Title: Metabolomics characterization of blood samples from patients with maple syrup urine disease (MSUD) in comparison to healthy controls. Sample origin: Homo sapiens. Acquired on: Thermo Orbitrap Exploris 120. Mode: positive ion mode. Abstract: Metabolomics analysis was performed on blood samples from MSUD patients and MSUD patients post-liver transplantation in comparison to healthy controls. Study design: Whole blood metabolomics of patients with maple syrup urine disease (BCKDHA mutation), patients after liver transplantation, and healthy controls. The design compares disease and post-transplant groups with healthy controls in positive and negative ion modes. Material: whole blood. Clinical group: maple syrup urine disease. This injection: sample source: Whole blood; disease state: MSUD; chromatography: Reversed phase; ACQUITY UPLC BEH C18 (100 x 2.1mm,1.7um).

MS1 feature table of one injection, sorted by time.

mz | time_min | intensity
91.057 | 0.64 | 1.5e5
300.165 | 0.64 | 1.1e5
173.092 | 0.64 | 1.1e5
198.087 | 0.64 | 4.3e5
141.066 | 0.65 | 5.3e5
131.082 | 0.65 | 4.9e5
351.151 | 0.65 | 2.8e5
308.091 | 0.65 | 2.4e5
353.036 | 0.65 | 1.8e5
276.083 | 0.65 | 1.6e5
450.183 | 0.65 | 1.3e5
263.124 | 0.65 | 1.1e5
431.073 | 0.65 | 1.5e6
175.108 | 0.65 | 1.3e6
189.087 | 0.65 | 1.2e6
179.630 | 0.65 | 7.8e5
308.064 | 0.65 | 5.1e5
263.088 | 0.65 | 4.7e5
292.059 | 0.65 | 2.3e5
73.028 | 0.65 | 1.8e5
323.996 | 0.65 | 1.6e5
229.088 | 0.65 | 1.6e5
608.089 | 0.65 | 1.3e5
88.076 | 0.65 | 1.2e5
74.060 | 0.65 | 1.1e5
246.091 | 0.66 | 5.5e5
198.087 | 0.66 | 4.1e5
134.045 | 0.66 | 2.1e5
292.115 | 0.66 | 1.8e5
322.071 | 0.66 | 1.3e5
306.130 | 0.66 | 1.2e5
156.102 | 0.66 | 1.1e5
194.048 | 0.66 | 1.1e6
342.015 | 0.66 | 1.5e5
324.059 | 0.66 | 1.3e5
112.051 | 0.66 | 8.4e5
201.016 | 0.66 | 4.6e5
237.063 | 0.66 | 3.3e5
293.074 | 0.66 | 2.6e5
293.124 | 0.66 | 1.6e5
265.042 | 0.66 | 1.6e5
152.047 | 0.66 | 1.5e5
237.097 | 0.66 | 1.3e5
362.076 | 0.67 | 5.0e5
315.068 | 0.67 | 2.6e5
177.051 | 0.67 | 2.4e5
765.210 | 0.67 | 2.2e5
217.130 | 0.67 | 2.2e5
131.118 | 0.67 | 1.8e5
293.047 | 0.67 | 1.1e5
204.098 | 0.67 | 1.4e6
341.003 | 0.67 | 8.0e5
293.118 | 0.67 | 4.4e5
146.092 | 0.67 | 2.3e5
430.041 | 0.67 | 1.4e5
818.122 | 0.67 | 1.2e5
449.294 | 0.67 | 1.1e5
185.128 | 0.68 | 1.2e6
409.565 | 0.68 | 1.6e5
176.128 | 0.68 | 1.4e6
450.019 | 0.68 | 1.6e5
154.050 | 0.68 | 1.1e5
246.108 | 0.69 | 5.8e5
367.991 | 0.69 | 2.4e5
157.011 | 0.69 | 2.1e5
320.109 | 0.69 | 1.6e5
249.145 | 0.69 | 1.5e5
234.145 | 0.69 | 1.2e5
223.064 | 0.69 | 9.6e5
130.159 | 0.69 | 3.8e5
185.630 | 0.69 | 3.6e5
128.071 | 0.69 | 2.0e5
164.038 | 0.69 | 1.2e5
74.096 | 0.70 | 1.0e6
419.036 | 0.70 | 3.6e5
720.128 | 0.70 | 3.5e5
176.103 | 0.70 | 1.9e5
187.144 | 0.70 | 1.2e5
526.954 | 0.70 | 1.1e5
465.993 | 0.70 | 1.1e5
216.123 | 0.70 | 6.7e5
448.291 | 0.70 | 4.5e5
278.117 | 0.70 | 2.0e5
148.097 | 0.70 | 1.2e5
231.098 | 0.71 | 4.1e5
293.074 | 0.71 | 2.4e5
262.103 | 0.71 | 2.0e5
224.063 | 0.71 | 1.9e5
118.123 | 0.71 | 1.3e5
246.133 | 0.71 | 1.2e5
85.065 | 0.71 | 1.5e5
223.634 | 0.71 | 1.1e6
446.261 | 0.71 | 2.0e5
148.043 | 0.72 | 3.3e5
130.086 | 0.72 | 2.4e5
266.967 | 0.72 | 6.3e5
101.096 | 0.72 | 6.1e5
684.256 | 0.73 | 2.1e5
293.121 | 0.73 | 2.0e5
106.050 | 0.73 | 1.3e5
487.166 | 0.73 | 1.2e5
606.085 | 0.73 | 9.6e5
335.064 | 0.73 | 5.2e5
148.060 | 0.73 | 4.3e5
667.230 | 0.73 | 2.6e5
187.108 | 0.73 | 2.0e5
256.104 | 0.73 | 1.9e5
177.956 | 0.73 | 1.5e5
315.090 | 0.73 | 1.3e5
649.219 | 0.73 | 1.2e5
74.096 | 0.74 | 1.1e6
259.092 | 0.74 | 8.3e5
175.031 | 0.74 | 2.7e5
419.134 | 0.74 | 1.5e5
224.136 | 0.74 | 1.2e5
120.981 | 0.74 | 1.1e5
210.071 | 0.75 | 4.4e5
143.082 | 0.75 | 3.0e5
205.082 | 0.75 | 1.8e5
294.090 | 0.75 | 1.3e5
245.113 | 0.75 | 1.2e6
466.135 | 0.75 | 7.1e5
325.043 | 0.75 | 6.9e5
229.118 | 0.75 | 5.7e5
432.057 | 0.75 | 2.2e5
283.263 | 0.75 | 2.0e5
180.088 | 0.75 | 1.6e5
434.123 | 0.75 | 1.6e5
537.204 | 0.75 | 1.1e5
174.087 | 0.75 | 2.6e5
212.103 | 0.75 | 2.3e5
297.083 | 0.75 | 1.9e5
136.062 | 0.75 | 1.7e5
130.965 | 0.75 | 1.6e5
187.071 | 0.75 | 1.4e5
383.085 | 0.75 | 1.3e5
102.970 | 0.76 | 3.3e5
248.113 | 0.76 | 3.2e5
260.045 | 0.76 | 2.6e5
105.004 | 0.76 | 1.5e5
172.952 | 0.76 | 1.1e5
148.976 | 0.76 | 2.4e5
188.128 | 0.77 | 7.8e5
101.060 | 0.77 | 2.2e5
174.076 | 0.77 | 1.7e5
340.094 | 0.77 | 1.1e5
224.068 | 0.77 | 4.0e5
84.960 | 0.77 | 3.4e5
146.027 | 0.77 | 2.8e5
161.130 | 0.77 | 1.8e5
347.018 | 0.77 | 1.5e5
601.719 | 0.77 | 1.3e5
292.651 | 0.77 | 1.1e5
474.104 | 0.78 | 4.0e5
180.032 | 0.78 | 1.4e5
361.500 | 0.78 | 1.4e5
163.940 | 0.78 | 1.3e5
499.065 | 0.78 | 2.2e5
334.125 | 0.78 | 1.9e5
316.078 | 0.78 | 1.5e5
561.065 | 0.78 | 1.3e5
458.082 | 0.79 | 9.2e5
339.070 | 0.79 | 8.7e5
318.129 | 0.79 | 8.3e5
520.312 | 0.79 | 7.5e5
276.119 | 0.79 | 3.4e5
444.032 | 0.79 | 2.7e5
784.309 | 0.79 | 2.1e5
232.082 | 0.79 | 1.7e5
581.187 | 0.79 | 1.7e5
202.039 | 0.79 | 1.3e5
309.112 | 0.79 | 1.2e5
463.088 | 0.79 | 1.4e6
291.097 | 0.79 | 8.1e5
293.089 | 0.79 | 7.9e5
173.067 | 0.79 | 7.6e5
146.118 | 0.79 | 6.2e5
273.653 | 0.79 | 5.2e5
580.167 | 0.79 | 4.4e5
140.068 | 0.79 | 4.0e5
260.149 | 0.79 | 3.9e5
436.086 | 0.79 | 3.7e5
384.045 | 0.79 | 3.7e5
378.116 | 0.79 | 2.9e5
362.985 | 0.79 | 1.9e5
130.061 | 0.79 | 1.6e5
460.290 | 0.79 | 1.4e5
288.084 | 0.79 | 1.4e5
587.230 | 0.79 | 1.4e5
220.049 | 0.79 | 1.2e5
119.083 | 0.80 | 8.7e5
216.123 | 0.80 | 3.2e5
409.182 | 0.80 | 1.7e5
181.053 | 0.80 | 1.1e6
370.052 | 0.80 | 1.0e6
298.132 | 0.80 | 9.7e5
231.098 | 0.80 | 6.6e5
162.076 | 0.80 | 6.5e5
640.162 | 0.80 | 6.3e5
243.063 | 0.80 | 4.2e5
